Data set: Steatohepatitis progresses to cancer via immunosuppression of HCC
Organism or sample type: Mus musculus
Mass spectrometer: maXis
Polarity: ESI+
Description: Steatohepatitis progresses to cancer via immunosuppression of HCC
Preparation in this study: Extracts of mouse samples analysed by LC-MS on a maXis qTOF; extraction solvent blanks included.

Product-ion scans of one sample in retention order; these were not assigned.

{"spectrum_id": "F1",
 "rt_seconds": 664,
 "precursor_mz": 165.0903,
 "msms": [[165.0899, 999], [124.0848, 139], [137.0968, 137], [120.0826, 67], [139.1023, 49], [107.0618, 30], [125.0651, 27], [125.0887, 20]]}

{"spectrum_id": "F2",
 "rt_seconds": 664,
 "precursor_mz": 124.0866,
 "msms": [[124.0859, 999], [80.0495, 38]]}

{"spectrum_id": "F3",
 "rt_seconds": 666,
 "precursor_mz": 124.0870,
 "msms": [[124.0875, 999], [83.0591, 23]]}

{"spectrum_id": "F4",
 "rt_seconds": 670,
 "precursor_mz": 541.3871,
 "msms": [[541.3867, 999], [539.3721, 51], [180.0760, 41], [373.2961, 33], [225.1779, 31], [181.0810, 31], [539.4091, 31], [80.9484, 29], [163.0756, 29], [205.0429, 28]]}

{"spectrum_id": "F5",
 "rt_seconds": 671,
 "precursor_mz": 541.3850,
 "msms": [[541.3876, 999], [373.2932, 70], [539.3781, 70], [538.3969, 45], [523.3867, 37], [189.1177, 33], [324.2040, 33], [503.3801, 31], [538.4707, 31], [173.0992, 30]]}

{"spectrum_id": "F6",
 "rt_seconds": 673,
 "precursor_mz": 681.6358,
 "msms": [[367.3166, 999], [368.3199, 232]]}

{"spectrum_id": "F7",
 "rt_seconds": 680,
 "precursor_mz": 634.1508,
 "msms": [[634.1436, 999], [279.2308, 195], [631.4555, 166], [632.4819, 166], [630.5438, 132], [452.3681, 124], [631.3946, 124], [372.0973, 113], [374.0930, 109], [225.0454, 107]]}

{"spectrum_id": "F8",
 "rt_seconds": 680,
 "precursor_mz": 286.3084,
 "msms": [[286.3060, 999], [284.2935, 186], [279.9088, 120], [167.1583, 91], [228.1111, 88], [85.1033, 84], [232.8851, 84], [234.8962, 84], [181.0491, 81], [214.0505, 81]]}

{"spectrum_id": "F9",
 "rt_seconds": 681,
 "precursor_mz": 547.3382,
 "msms": [[547.3412, 999], [545.4155, 206], [544.4052, 120], [545.3455, 68], [528.4077, 43], [529.4328, 35], [544.4836, 33], [419.3119, 24], [303.2545, 22], [531.4099, 22]]}

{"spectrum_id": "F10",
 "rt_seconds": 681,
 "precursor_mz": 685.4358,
 "msms": [[685.4372, 999], [683.5463, 101], [367.3107, 92], [683.4729, 82], [682.4960, 75], [368.3189, 73], [291.1814, 72], [683.5137, 72], [682.4336, 67], [270.1239, 64]]}

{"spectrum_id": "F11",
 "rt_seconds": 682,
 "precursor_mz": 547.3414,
 "msms": [[547.3404, 999], [545.4172, 443], [544.3931, 177], [219.1760, 57], [531.4379, 56], [173.1358, 48], [527.4080, 47], [512.4364, 43], [431.3906, 41], [534.5799, 38]]}

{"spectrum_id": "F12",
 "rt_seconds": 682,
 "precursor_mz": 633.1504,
 "msms": [[633.1508, 999], [630.4525, 242], [631.4902, 213], [631.5293, 202], [373.0941, 200], [357.0730, 179], [225.0424, 167], [631.4475, 156], [335.1556, 138], [631.3876, 136]]}

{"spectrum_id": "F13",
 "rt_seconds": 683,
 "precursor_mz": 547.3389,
 "msms": [[547.3359, 999], [545.4119, 859], [544.4036, 424], [545.4772, 201], [253.1210, 198], [545.3568, 145], [544.3279, 132], [545.2979, 118], [83.0861, 113], [219.1745, 113]]}

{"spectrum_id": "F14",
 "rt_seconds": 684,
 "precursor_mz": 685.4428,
 "msms": [[685.4361, 999], [683.4960, 109], [683.5434, 87], [682.5103, 81], [388.2909, 69], [682.4769, 58], [146.9817, 57], [386.3037, 57], [681.5317, 54], [144.0769, 52]]}

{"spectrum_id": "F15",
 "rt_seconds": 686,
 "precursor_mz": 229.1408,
 "msms": [[229.1379, 999], [202.2117, 205], [115.0757, 149], [145.9708, 149], [142.9840, 139], [147.1239, 139], [173.1055, 116], [210.1094, 102], [118.9635, 98], [141.9807, 93]]}

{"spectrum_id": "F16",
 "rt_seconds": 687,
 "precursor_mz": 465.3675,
 "msms": [[465.3694, 999], [463.3542, 144], [223.0646, 96], [446.3887, 91], [91.0557, 74], [447.3463, 69], [390.2896, 67], [463.1507, 67], [307.7870, 65], [336.2934, 65]]}

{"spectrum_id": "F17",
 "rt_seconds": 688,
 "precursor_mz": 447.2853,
 "msms": [[447.2879, 999], [187.0343, 317], [429.3672, 202], [141.0925, 136], [165.0938, 128], [428.3635, 123], [151.0745, 109], [303.2307, 98], [189.1255, 96], [389.3412, 96]]}

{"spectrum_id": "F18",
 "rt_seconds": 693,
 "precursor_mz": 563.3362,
 "msms": [[563.3323, 999], [561.4833, 503], [560.4752, 153], [561.4094, 87], [543.4706, 61], [477.4048, 60], [279.2307, 59], [121.1000, 58], [525.4615, 52], [545.4786, 50]]}

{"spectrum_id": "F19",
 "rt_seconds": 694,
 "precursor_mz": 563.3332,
 "msms": [[563.3368, 999], [561.4865, 975], [560.4816, 222], [543.4821, 135], [81.0735, 132], [560.4210, 112], [548.5372, 99], [264.2651, 90], [289.2127, 90], [282.2771, 85]]}

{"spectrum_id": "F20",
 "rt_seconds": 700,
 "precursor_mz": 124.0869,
 "msms": [[124.0867, 999], [122.0256, 12]]}

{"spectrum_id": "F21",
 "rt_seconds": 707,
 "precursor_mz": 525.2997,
 "msms": [[525.2987, 999], [522.5989, 305], [523.3706, 136], [106.0658, 82], [470.2414, 80], [523.4353, 62], [257.2271, 54], [216.0078, 53], [385.3549, 53], [468.2216, 53]]}

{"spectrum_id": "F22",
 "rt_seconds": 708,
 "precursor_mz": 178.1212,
 "msms": [[178.1192, 999], [118.0692, 166], [164.0846, 136], [117.0620, 106], [119.0442, 77], [119.0300, 64], [135.9193, 51]]}

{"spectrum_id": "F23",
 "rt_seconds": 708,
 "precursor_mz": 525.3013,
 "msms": [[525.2993, 999], [522.6013, 534], [485.3613, 328], [523.6059, 267], [481.2787, 159], [463.3674, 156], [233.0611, 132], [522.3788, 119], [523.5487, 116], [99.1214, 111]]}

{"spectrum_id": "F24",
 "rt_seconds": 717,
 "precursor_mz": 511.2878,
 "msms": [[142.9374, 999], [509.3143, 328], [511.2877, 244], [463.3758, 191], [389.3052, 99], [279.2365, 95], [339.2950, 87], [133.1018, 79], [136.0846, 70], [509.5431, 70]]}

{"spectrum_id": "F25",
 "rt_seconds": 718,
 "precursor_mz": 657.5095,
 "msms": [[655.4926, 999], [654.4642, 63], [619.5190, 58], [654.5047, 53], [165.0861, 52], [255.2328, 52], [527.4649, 52], [372.3028, 50], [121.1073, 47], [335.2088, 47]]}

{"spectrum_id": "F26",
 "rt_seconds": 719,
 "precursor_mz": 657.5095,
 "msms": [[655.4976, 999], [654.5512, 87], [654.4523, 84], [251.2010, 74], [345.2623, 65], [654.4848, 65], [654.3840, 64], [236.1356, 62], [517.3400, 55], [609.3394, 55]]}

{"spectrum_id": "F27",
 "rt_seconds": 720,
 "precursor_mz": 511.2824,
 "msms": [[142.9381, 999], [511.2893, 541], [509.3217, 306], [160.9460, 166], [359.2491, 143], [279.2326, 131], [463.3905, 131], [509.5944, 128], [181.2005, 119], [457.3529, 113]]}

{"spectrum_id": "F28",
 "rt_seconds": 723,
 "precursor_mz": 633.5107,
 "msms": [[633.5115, 999], [631.4885, 823], [523.4517, 619], [235.1271, 390], [524.4499, 385], [615.5035, 319], [279.2275, 309], [541.4743, 271], [263.2328, 262], [201.1608, 257]]}

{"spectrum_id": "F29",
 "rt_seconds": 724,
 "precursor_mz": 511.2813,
 "msms": [[142.9386, 999], [511.2880, 356], [279.2296, 183], [319.2573, 171], [509.3184, 171], [463.3693, 119], [459.3361, 93], [160.9495, 86], [508.4591, 76], [144.9394, 74]]}

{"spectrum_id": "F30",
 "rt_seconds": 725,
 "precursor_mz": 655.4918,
 "msms": [[655.4916, 999], [653.4839, 125], [307.2553, 66], [555.4324, 50], [653.4256, 50], [652.5040, 47], [101.0724, 44], [279.2307, 37], [635.0912, 36], [215.1424, 35]]}

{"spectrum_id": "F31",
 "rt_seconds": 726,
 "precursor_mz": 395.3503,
 "msms": [[395.3473, 999], [83.0910, 125], [224.1701, 108], [147.1175, 88], [133.0744, 75], [208.0405, 68], [221.0772, 68], [158.1484, 64], [282.2986, 64], [393.3008, 64]]}

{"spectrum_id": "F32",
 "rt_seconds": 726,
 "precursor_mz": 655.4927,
 "msms": [[655.4872, 999], [653.4797, 144], [638.5128, 90], [652.4946, 79], [652.4382, 68], [638.9282, 59], [189.1631, 54], [353.2605, 54], [653.5337, 54], [543.4865, 51]]}

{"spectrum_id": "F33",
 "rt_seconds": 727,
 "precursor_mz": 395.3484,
 "msms": [[395.3487, 999], [393.3169, 164], [372.9759, 129], [296.3022, 107], [357.2796, 104], [377.3129, 91], [392.8402, 85], [249.2024, 82], [224.1737, 72], [362.3717, 63]]}

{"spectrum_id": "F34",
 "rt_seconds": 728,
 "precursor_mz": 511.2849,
 "msms": [[142.9389, 999], [508.4032, 264], [511.2831, 223], [508.5497, 196], [493.3902, 135], [491.4650, 122], [509.5059, 115], [319.2669, 113], [90.9834, 93], [357.3475, 91]]}

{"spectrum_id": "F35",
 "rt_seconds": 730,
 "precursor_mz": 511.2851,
 "msms": [[142.9386, 999], [459.3440, 251], [97.1027, 221], [508.5427, 210], [508.4053, 195], [279.2271, 188], [144.9379, 159], [141.0137, 144], [127.0778, 140], [166.9870, 133]]}

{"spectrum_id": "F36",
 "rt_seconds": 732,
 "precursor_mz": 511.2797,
 "msms": [[142.9387, 999], [511.2831, 345], [319.2621, 220], [508.5426, 198], [459.3534, 149], [493.4551, 117], [509.3597, 111], [256.2604, 107], [429.2859, 79], [121.0995, 73]]}

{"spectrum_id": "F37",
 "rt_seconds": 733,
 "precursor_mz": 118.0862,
 "msms": [[118.0862, 999], [101.0610, 39]]}

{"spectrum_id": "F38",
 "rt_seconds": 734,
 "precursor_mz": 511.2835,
 "msms": [[142.9390, 999], [511.2814, 419], [319.2681, 296], [509.3667, 258], [160.9472, 204], [341.2513, 161], [459.3458, 161], [143.0712, 154], [279.2268, 146], [417.3630, 142]]}

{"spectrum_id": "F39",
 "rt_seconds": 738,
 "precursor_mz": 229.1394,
 "msms": [[229.1384, 999], [150.0654, 72], [181.9799, 72], [190.0993, 65], [201.9664, 65], [189.0936, 62], [134.9416, 54], [213.1357, 52], [96.8953, 49], [184.8907, 46]]}

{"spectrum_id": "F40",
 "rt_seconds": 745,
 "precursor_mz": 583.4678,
 "msms": [[583.4667, 999], [264.2675, 256], [581.4621, 234], [252.2663, 140], [564.5349, 125], [265.2739, 116], [235.1289, 107], [581.3621, 106], [111.1189, 82], [546.5203, 78]]}

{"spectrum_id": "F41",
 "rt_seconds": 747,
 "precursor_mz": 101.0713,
 "msms": [[101.0705, 999], [98.0083, 64]]}

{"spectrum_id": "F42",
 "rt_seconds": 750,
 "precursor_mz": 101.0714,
 "msms": [[101.0722, 999], [98.0090, 209]]}

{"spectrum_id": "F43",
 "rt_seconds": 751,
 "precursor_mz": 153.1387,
 "msms": [[153.1371, 999], [137.0956, 60]]}

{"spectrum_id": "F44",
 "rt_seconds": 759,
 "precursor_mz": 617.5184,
 "msms": [[615.5328, 999], [617.5217, 648], [614.5358, 128], [615.4505, 119], [615.3921, 111], [600.4834, 93], [129.0590, 90], [279.2336, 77], [614.4384, 76], [313.2775, 72]]}

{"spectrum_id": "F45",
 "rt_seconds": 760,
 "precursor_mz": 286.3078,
 "msms": [[261.8893, 999], [281.8970, 375], [284.2975, 360], [135.1195, 255], [228.8974, 240], [233.9049, 218], [279.9112, 195], [233.8869, 188], [258.8892, 173], [263.8686, 173]]}

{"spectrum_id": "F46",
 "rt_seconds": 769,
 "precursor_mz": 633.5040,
 "msms": [[633.5061, 999], [630.5116, 419], [631.5197, 360], [631.4914, 313], [543.4711, 140], [525.4677, 137], [527.4832, 119], [81.0714, 108], [279.2299, 104], [280.2299, 99]]}

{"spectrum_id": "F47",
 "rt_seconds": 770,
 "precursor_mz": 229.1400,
 "msms": [[229.1395, 999], [210.1482, 106], [148.0881, 97], [118.9678, 85], [171.9760, 78], [122.0926, 72], [189.1107, 72], [149.0721, 69], [139.0902, 63], [212.1964, 34]]}

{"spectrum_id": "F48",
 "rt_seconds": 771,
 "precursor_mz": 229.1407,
 "msms": [[229.1421, 999], [189.1088, 61], [211.1328, 61], [130.9669, 42], [101.9659, 38], [186.9767, 38]]}

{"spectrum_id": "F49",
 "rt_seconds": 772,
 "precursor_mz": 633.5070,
 "msms": [[633.5057, 999], [543.4790, 259], [630.5147, 242], [631.5120, 240], [631.4356, 140], [525.4659, 132], [515.4815, 123], [235.1306, 117], [421.3658, 114], [507.4742, 113]]}

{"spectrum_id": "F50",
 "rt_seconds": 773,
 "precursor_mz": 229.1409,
 "msms": [[229.1410, 999], [189.1124, 147], [211.1217, 113], [190.0950, 79], [145.9547, 75], [146.9430, 75], [119.9775, 68], [184.8914, 58], [142.9922, 41]]}

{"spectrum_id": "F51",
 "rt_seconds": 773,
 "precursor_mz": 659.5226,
 "msms": [[659.5287, 999], [657.5356, 975], [656.5317, 225], [447.3867, 90], [569.5012, 74], [195.0980, 70], [655.5399, 62], [657.4080, 51], [576.4650, 47], [375.2566, 44]]}

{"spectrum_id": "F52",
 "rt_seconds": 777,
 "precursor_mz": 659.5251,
 "msms": [[659.5216, 999], [657.5355, 322], [656.5340, 116], [656.4872, 51], [447.3795, 50], [617.4145, 25], [559.4208, 25], [567.4932, 24], [235.1322, 18], [571.5148, 18]]}

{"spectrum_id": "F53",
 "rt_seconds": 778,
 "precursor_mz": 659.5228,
 "msms": [[659.5205, 999], [657.5356, 439], [656.5331, 107], [657.4414, 63], [235.1290, 50], [171.1187, 40], [357.2761, 40], [567.4705, 39], [163.1432, 36], [101.0716, 35]]}

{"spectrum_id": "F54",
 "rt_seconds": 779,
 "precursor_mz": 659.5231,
 "msms": [[659.5208, 999], [657.5390, 561], [656.5344, 115], [656.4745, 44], [235.1256, 37], [655.5256, 34], [657.4238, 34], [325.2057, 33], [474.2428, 33], [657.6535, 29]]}

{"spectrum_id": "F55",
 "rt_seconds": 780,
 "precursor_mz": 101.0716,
 "msms": [[101.0721, 999], [99.0070, 39]]}

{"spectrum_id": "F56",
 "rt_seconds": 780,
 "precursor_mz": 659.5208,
 "msms": [[659.5256, 999], [657.5387, 597], [235.1306, 89], [656.5369, 85], [487.4053, 85], [657.4531, 56], [521.4105, 43], [656.4836, 40], [279.2384, 38], [656.4492, 38]]}

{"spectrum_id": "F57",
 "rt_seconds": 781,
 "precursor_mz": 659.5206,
 "msms": [[659.5214, 999], [657.5394, 559], [656.5334, 126], [101.0718, 44], [235.1295, 37], [521.3834, 31], [295.1819, 29], [447.3693, 29], [559.4404, 29], [519.3945, 24]]}

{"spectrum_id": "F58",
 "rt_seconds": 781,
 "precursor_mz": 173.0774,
 "msms": [[173.0768, 999], [130.0626, 444], [131.0623, 55]]}

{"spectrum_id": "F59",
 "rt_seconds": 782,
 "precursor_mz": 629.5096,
 "msms": [[627.4943, 999], [629.5071, 750], [626.4771, 189], [236.2680, 94], [611.5040, 75], [267.1316, 52], [123.1183, 48]]}

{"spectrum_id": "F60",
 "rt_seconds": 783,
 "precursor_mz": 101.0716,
 "msms": [[101.0714, 999], [96.9421, 59]]}

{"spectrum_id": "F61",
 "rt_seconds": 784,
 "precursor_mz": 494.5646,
 "msms": [[494.5643, 999], [187.0340, 107], [214.1738, 30], [242.2411, 28], [270.3159, 27], [492.1565, 26], [492.5449, 25], [282.2873, 23], [336.8141, 23], [481.3931, 23]]}

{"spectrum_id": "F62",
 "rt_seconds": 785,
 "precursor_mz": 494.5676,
 "msms": [[494.5667, 999], [453.3305, 49], [416.8821, 29], [459.3508, 26], [81.0721, 24], [273.9684, 24], [242.2933, 23], [109.1012, 21], [492.5576, 21], [406.3735, 20]]}

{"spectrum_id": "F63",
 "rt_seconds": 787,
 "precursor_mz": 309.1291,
 "msms": [[309.1301, 999], [293.1626, 112], [307.2737, 96], [81.0716, 88], [307.1565, 88], [189.1065, 60]]}

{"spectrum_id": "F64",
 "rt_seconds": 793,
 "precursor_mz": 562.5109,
 "msms": [[264.2683, 999], [544.5061, 709], [265.2674, 360], [545.4995, 348], [95.0855, 166], [282.2739, 139], [543.4739, 128], [263.2355, 125], [265.2182, 110], [547.5120, 104]]}

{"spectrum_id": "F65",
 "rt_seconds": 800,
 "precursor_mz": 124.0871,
 "msms": [[124.0870, 999], [84.0501, 14]]}

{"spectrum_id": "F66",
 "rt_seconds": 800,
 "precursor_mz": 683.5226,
 "msms": [[683.5246, 999], [681.4964, 291], [680.5456, 137], [680.4768, 107], [263.2418, 42], [629.4939, 42], [681.4215, 40], [362.3466, 33], [626.4061, 31], [115.9651, 29]]}

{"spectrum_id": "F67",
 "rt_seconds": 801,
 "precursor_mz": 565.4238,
 "msms": [[565.4240, 999], [264.2666, 290], [545.5112, 202], [544.5050, 183], [265.2531, 121], [330.2564, 120], [310.3108, 110], [258.1583, 104], [547.5105, 100], [282.2743, 97]]}

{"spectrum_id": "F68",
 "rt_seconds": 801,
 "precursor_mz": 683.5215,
 "msms": [[683.5273, 999], [681.4948, 326], [680.4767, 78], [263.1581, 61], [680.5151, 51], [118.0813, 47], [585.4470, 47], [681.5646, 47], [680.6186, 46], [137.1297, 43]]}

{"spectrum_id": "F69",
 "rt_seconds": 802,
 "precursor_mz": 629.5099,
 "msms": [[629.5098, 999], [627.4977, 970], [613.5189, 127], [627.4228, 77], [626.4921, 48], [504.4663, 43], [227.1328, 39]]}

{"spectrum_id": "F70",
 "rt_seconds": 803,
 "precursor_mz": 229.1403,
 "msms": [[229.1435, 999], [163.9653, 106], [184.8897, 86], [148.0837, 45], [210.1137, 33]]}

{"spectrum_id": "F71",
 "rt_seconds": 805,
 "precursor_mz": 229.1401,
 "msms": [[229.1383, 999], [211.1220, 97], [182.8941, 55], [137.9845, 29]]}

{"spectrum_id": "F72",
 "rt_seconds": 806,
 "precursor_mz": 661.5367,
 "msms": [[659.5396, 999], [661.5364, 938], [658.5383, 290], [592.5280, 90], [263.1595, 86], [569.4953, 81], [489.4104, 78], [519.4046, 63], [659.4358, 63], [358.2405, 55]]}

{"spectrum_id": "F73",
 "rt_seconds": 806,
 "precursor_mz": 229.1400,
 "msms": [[229.1388, 999], [162.9955, 91], [181.9800, 79], [200.0815, 69], [211.1285, 69], [159.1178, 66], [186.9810, 66], [163.9605, 60], [118.9681, 50], [184.8780, 50]]}

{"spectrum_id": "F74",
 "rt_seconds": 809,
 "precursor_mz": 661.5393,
 "msms": [[659.5518, 999], [661.5387, 865], [658.5190, 303], [659.4242, 59], [151.8274, 49], [173.1338, 46], [186.1236, 46], [519.4016, 46], [449.3436, 45], [160.0440, 44]]}

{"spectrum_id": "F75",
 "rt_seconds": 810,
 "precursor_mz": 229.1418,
 "msms": [[229.1418, 999], [183.9736, 103], [116.0623, 95], [136.1000, 81], [190.1133, 78], [145.9524, 53], [115.9658, 47], [163.9661, 47]]}

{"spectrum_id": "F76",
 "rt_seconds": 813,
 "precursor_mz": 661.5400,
 "msms": [[661.5416, 999], [659.5482, 749], [658.5479, 306], [657.5500, 103], [659.4313, 83], [592.5165, 81], [339.3084, 63], [658.4808, 63], [163.1147, 59], [543.6058, 56]]}

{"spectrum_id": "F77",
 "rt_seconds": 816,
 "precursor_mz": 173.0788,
 "msms": [[173.0796, 999], [158.0836, 93], [157.0593, 55]]}

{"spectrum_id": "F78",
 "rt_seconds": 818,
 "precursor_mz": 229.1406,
 "msms": [[229.1393, 999], [115.9685, 103], [149.0737, 103], [118.9694, 92], [163.9615, 92], [211.0995, 92], [145.9536, 82], [190.0651, 82], [119.9771, 78], [211.0799, 78]]}

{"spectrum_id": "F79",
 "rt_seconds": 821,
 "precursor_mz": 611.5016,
 "msms": [[611.5042, 999], [609.4861, 612], [608.4662, 187], [608.4168, 172], [263.1592, 147], [609.4247, 147], [608.5153, 67], [511.4138, 57], [493.4988, 52], [590.5511, 52]]}

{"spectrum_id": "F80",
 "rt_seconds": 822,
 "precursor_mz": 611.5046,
 "msms": [[611.5058, 999], [609.4823, 385], [608.4263, 181], [263.1642, 104], [609.4137, 62], [189.1644, 52], [330.2532, 49], [608.4939, 42], [223.1801, 39], [370.2285, 38]]}

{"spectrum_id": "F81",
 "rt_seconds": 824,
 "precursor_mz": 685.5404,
 "msms": [[685.5385, 999], [683.5278, 210], [631.4713, 55], [445.3639, 40], [671.4250, 36], [682.5469, 28], [682.4330, 24], [683.3799, 23], [549.8749, 17], [571.5094, 17]]}

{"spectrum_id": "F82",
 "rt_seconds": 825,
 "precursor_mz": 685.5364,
 "msms": [[685.5432, 999], [683.5261, 152], [585.4472, 52], [631.4709, 34], [267.1312, 31], [445.3651, 27], [560.5121, 24], [573.5262, 22], [118.0851, 21], [263.1587, 21]]}

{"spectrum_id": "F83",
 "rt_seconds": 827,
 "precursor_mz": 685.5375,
 "msms": [[685.5418, 999], [683.5343, 165], [445.3642, 65], [457.5256, 41], [682.5285, 40], [560.4860, 34], [263.1511, 33], [615.5090, 30], [666.6313, 30], [549.4751, 27]]}

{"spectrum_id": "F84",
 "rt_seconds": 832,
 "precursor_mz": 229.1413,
 "msms": [[229.1409, 999], [184.8836, 120], [79.0178, 107], [161.0127, 88], [147.1093, 81], [90.9761, 70], [186.9738, 60], [129.9626, 44], [190.8953, 39], [143.9796, 31]]}

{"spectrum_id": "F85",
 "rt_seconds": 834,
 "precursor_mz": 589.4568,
 "msms": [[589.4550, 999], [587.5070, 485], [586.5155, 379], [573.5408, 59], [523.4506, 49], [131.0920, 42], [187.1409, 41], [265.2450, 40], [569.5037, 40], [175.1455, 33]]}

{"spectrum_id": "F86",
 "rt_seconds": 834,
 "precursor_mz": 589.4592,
 "msms": [[589.4582, 999], [587.5046, 342], [587.5457, 322], [586.5191, 118], [587.4364, 61], [573.5288, 47], [585.5151, 42], [202.1304, 38], [201.1624, 34], [307.7081, 34]]}

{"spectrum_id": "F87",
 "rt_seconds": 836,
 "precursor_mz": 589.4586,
 "msms": [[589.4559, 999], [587.5101, 275], [586.5198, 116], [569.5070, 53], [264.2698, 52], [587.4224, 41], [586.4442, 40], [142.9367, 34], [573.5009, 32], [163.1456, 30]]}

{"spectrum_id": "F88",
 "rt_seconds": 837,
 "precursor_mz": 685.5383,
 "msms": [[685.5396, 999], [683.5146, 63], [683.5821, 63], [683.4460, 53], [682.4932, 40], [263.1603, 36], [264.1637, 32], [561.4946, 27], [225.2217, 26], [638.2531, 25]]}

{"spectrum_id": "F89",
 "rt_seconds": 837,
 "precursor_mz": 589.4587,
 "msms": [[589.4588, 999], [587.5096, 518], [586.5152, 141], [571.5224, 82], [165.1636, 60], [131.0860, 56], [529.3045, 56], [264.2703, 50], [572.5383, 44], [403.3609, 41]]}

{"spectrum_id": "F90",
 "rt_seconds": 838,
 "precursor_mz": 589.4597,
 "msms": [[589.4591, 999], [587.5041, 591], [587.5438, 321], [586.5171, 123], [587.4451, 90], [307.2592, 46], [570.5056, 39], [264.2703, 38], [525.4003, 37], [487.0876, 35]]}

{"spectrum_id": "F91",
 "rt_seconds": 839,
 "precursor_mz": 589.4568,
 "msms": [[589.4594, 999], [587.5036, 471], [587.5498, 270], [586.5085, 159], [587.4296, 119], [133.1001, 63], [573.5150, 41], [571.5101, 36], [161.0958, 33], [572.5247, 33]]}

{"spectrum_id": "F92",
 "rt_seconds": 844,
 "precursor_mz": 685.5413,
 "msms": [[685.5386, 999], [683.5492, 194], [683.5099, 169], [682.4780, 96], [682.5755, 92], [637.5129, 51], [264.1670, 44], [683.4459, 43], [682.9990, 39], [668.1254, 38]]}

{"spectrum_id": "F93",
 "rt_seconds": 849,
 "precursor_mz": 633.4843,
 "msms": [[633.4822, 999], [631.4689, 431], [631.5186, 261], [630.5078, 123], [631.5607, 116], [563.4363, 90], [629.3371, 76], [566.4424, 72], [576.5385, 72], [268.1292, 69]]}

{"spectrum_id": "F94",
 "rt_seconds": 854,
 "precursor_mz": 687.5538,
 "msms": [[687.5567, 999], [685.5469, 282], [667.4467, 95], [667.7983, 91], [668.1265, 64], [223.1239, 57], [294.1027, 39], [633.4676, 36], [546.8555, 33], [617.5453, 32]]}

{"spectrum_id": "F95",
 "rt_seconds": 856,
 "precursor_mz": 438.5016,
 "msms": [[438.5030, 999], [413.4684, 45], [344.7921, 28], [256.2221, 27], [280.0222, 25], [137.0547, 21], [351.1578, 21], [433.4442, 19], [206.9885, 17], [396.9096, 16]]}

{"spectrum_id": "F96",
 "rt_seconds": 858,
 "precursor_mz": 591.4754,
 "msms": [[591.4731, 999], [589.5121, 204], [589.4632, 191], [588.5037, 139], [588.5427, 99], [589.4029, 81], [588.4366, 70], [307.2549, 67], [553.0959, 42], [253.1150, 38]]}

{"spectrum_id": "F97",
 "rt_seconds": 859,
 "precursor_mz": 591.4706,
 "msms": [[591.4707, 999], [589.4565, 224], [589.5072, 168], [588.5018, 105], [589.3920, 53], [571.5090, 40], [571.4461, 33], [282.3177, 27], [543.5950, 27], [314.2625, 24]]}

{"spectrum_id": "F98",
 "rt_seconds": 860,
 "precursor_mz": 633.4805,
 "msms": [[633.4819, 999], [565.4653, 305], [566.4626, 161], [324.2054, 128], [241.1149, 91], [631.5214, 85], [631.4810, 79], [330.2562, 57], [630.4966, 55], [325.2108, 43]]}

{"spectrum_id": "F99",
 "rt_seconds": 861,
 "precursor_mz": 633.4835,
 "msms": [[633.4839, 999], [631.4668, 157], [565.4554, 132], [631.5292, 120], [566.4601, 110], [324.2065, 54], [227.1016, 51], [255.1403, 51], [268.1373, 45], [591.5466, 38]]}

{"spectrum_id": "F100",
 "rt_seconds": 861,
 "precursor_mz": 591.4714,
 "msms": [[591.4748, 999], [589.5187, 347], [588.5032, 278], [589.4496, 155], [587.5172, 65], [263.1713, 49], [203.1788, 47], [491.4520, 37], [573.5040, 36], [520.5858, 33]]}
